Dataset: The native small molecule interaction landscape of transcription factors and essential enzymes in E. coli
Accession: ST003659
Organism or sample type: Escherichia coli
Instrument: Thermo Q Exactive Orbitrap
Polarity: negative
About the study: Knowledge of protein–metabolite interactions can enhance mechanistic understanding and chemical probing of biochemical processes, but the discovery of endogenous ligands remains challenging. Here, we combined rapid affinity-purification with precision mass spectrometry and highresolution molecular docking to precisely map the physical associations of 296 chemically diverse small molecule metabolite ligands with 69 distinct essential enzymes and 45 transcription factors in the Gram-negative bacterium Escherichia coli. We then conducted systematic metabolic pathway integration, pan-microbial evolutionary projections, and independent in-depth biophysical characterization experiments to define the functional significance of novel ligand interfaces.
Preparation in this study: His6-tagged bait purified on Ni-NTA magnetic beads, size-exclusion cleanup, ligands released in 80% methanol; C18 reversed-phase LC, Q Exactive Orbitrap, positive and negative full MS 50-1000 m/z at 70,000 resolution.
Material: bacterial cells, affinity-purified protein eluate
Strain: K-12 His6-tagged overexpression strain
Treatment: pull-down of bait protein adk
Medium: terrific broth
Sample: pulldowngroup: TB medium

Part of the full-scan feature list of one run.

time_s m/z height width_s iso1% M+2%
436 648.418 2.1e6 5 36 -
436 365.072 1.7e6 6 18 -
436 253.217 1.2e6 6 20 -
436 553.284 3.0e5 5 - -
436 408.206 2.6e5 6 - -
436 305.140 1.7e5 6 - -
436 452.232 1.7e5 5 - -
436 466.247 1.6e5 5 - -
436 305.178 1.5e5 5 - -
437 241.217 4.3e6 7 17 -
437 594.962 3.2e5 6 - -
437 671.440 2.4e5 7 - -
437 439.112 1.9e5 7 - -
438 212.074 3.9e5 444 - -
439 265.108 1.7e6 4 15 -
439 216.853 7.6e5 30 - -
439 385.165 5.5e5 5 22 -
439 145.049 5.1e5 6 - -
439 431.170 4.8e5 5 25 -
439 180.841 2.9e5 35 - -
439 178.843 2.8e5 51 - -
439 165.073 2.5e5 27 - -
439 119.049 2.4e5 5 - -
439 217.853 1.7e5 96 - -
439 397.332 1.5e5 7 - -
439 412.176 1.4e5 5 38 -
439 175.075 1.4e5 5 - -
439 294.831 1.4e5 81 - -
440 321.174 1.4e6 5 - -
440 194.905 1.0e6 14 - -
440 272.883 2.6e5 13 - -
442 279.232 2.8e5 11 - -
442 271.227 2.6e5 6 - -
442 497.311 1.5e5 6 - -
443 311.168 9.0e6 8 19 5
443 541.337 1.5e5 6 - -
444 279.163 1.1e6 5 13 -
445 309.174 1.6e6 5 - -
445 267.232 3.7e5 7 16 -
445 381.337 1.9e5 6 - -
448 255.232 1.1e8 5 18 1
448 345.210 2.3e5 5 - -
448 261.066 2.3e5 5 - -
448 221.103 1.9e5 6 - -
448 301.238 1.9e5 5 - -
448 105.000 1.7e5 5 - -
450 374.244 3.8e5 5 - -
451 353.200 1.0e6 5 - -
451 356.000 3.6e5 6 - -
452 196.983 2.2e6 6 4 -
452 385.178 9.5e5 5 - -
452 218.985 5.9e5 7 - -
452 355.167 5.3e5 5 - -
452 156.012 4.3e5 6 - -
452 402.005 1.9e5 5 - -
453 325.184 3.9e7 8 20 4
453 293.179 7.6e6 5 14 4
453 281.248 7.5e6 5 20 -
453 425.109 7.4e5 7 24 -
453 397.226 5.9e5 5 - -
453 183.010 3.1e5 8 - -
453 768.491 2.7e5 6 52 -
453 731.477 2.0e5 8 51 -
455 269.248 3.4e6 8 18 -
455 134.893 2.7e6 91 - -
455 136.890 8.2e5 90 - -
455 323.189 5.6e5 5 - -
455 135.893 2.9e5 82 - -
455 788.975 2.2e5 4 - -
456 279.123 1.1e6 5 16 -
456 163.060 6.4e5 20 - -
456 441.251 3.6e5 5 - -
456 145.049 3.6e5 7 - -
456 133.065 3.3e5 6 - -
456 459.202 3.3e5 5 25 -
456 299.259 3.2e5 6 - -
456 359.262 1.7e5 23 - -
457 193.071 3.4e5 7 - -
458 485.278 6.4e5 5 24 -
459 529.304 7.8e5 5 - -
459 389.254 6.2e5 31 24 7
459 573.331 5.6e5 4 - -
459 125.899 2.0e5 18 - -
461 339.199 1.0e7 8 21 5
461 135.044 2.4e6 6 8 -
461 347.243 8.1e5 6 20 -
461 367.215 4.5e5 5 - -
461 617.357 2.7e5 5 - -
461 439.125 1.4e5 6 - -
463 307.194 3.8e6 5 14 4
464 411.241 2.3e5 5 - -
464 148.076 1.7e5 455 - -
465 337.205 5.4e6 5 18 -
465 267.091 2.8e6 6 - -
465 413.196 1.6e6 7 29 -
465 251.059 8.3e5 6 - -
465 295.264 3.7e5 6 - -
465 268.090 3.5e5 6 - -
465 269.087 3.1e5 6 - -
465 459.202 2.0e5 8 25 -
